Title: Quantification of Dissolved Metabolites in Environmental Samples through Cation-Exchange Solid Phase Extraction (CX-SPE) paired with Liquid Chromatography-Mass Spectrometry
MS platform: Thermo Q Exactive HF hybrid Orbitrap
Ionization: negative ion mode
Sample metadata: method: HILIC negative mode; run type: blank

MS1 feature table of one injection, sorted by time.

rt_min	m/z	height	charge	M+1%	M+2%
3.76	196.016	5.7e4	-	-	-
3.76	249.077	5.7e4	-	-	-
3.76	253.018	5.3e4	-	-	-
3.77	246.008	2.4e5	-	-	-
3.77	196.065	1.0e5	-	-	-
3.77	275.093	6.3e4	-	-	-
3.77	303.088	4.7e4	-	-	-
3.79	61.001	2.9e5	-	-	-
3.79	179.035	5.4e4	-	-	-
3.79	258.922	5.3e4	-	-	-
3.79	94.962	4.5e4	-	-	-
3.80	110.035	3.6e5	-	-	-
3.80	155.988	1.8e5	-	-	-
3.80	61.017	1.2e5	-	-	-
3.80	138.970	1.1e5	-	-	-
3.80	209.987	7.2e4	-	-	-
3.80	439.086	6.0e4	-	-	-
3.80	288.059	5.9e4	-	-	-
3.80	124.040	5.2e4	-	-	-
3.80	203.057	5.0e4	-	-	-
3.82	154.014	8.2e4	-	-	-
3.83	122.035	3.4e5	-	-	-
3.83	172.062	3.0e5	-	-	-
3.83	146.072	3.0e5	-	-	-
3.83	177.078	2.9e5	-	-	-
3.83	138.067	2.8e5	-	-	-
3.83	144.056	2.7e5	-	-	-
3.83	189.078	2.7e5	-	-	-
3.83	108.056	2.5e5	-	-	-
3.83	134.072	2.3e5	-	-	-
3.83	149.046	2.3e5	-	-	-
3.83	161.083	2.0e5	-	-	-
3.83	119.061	1.9e5	-	-	-
3.83	160.051	1.9e5	-	-	-
3.83	207.066	1.8e5	-	-	-
3.83	161.046	1.3e5	-	-	-
3.83	158.047	1.3e5	-	-	-
3.83	187.073	9.5e4	-	-	-
3.83	122.071	9.4e4	-	-	-
3.83	218.105	7.5e4	-	-	-
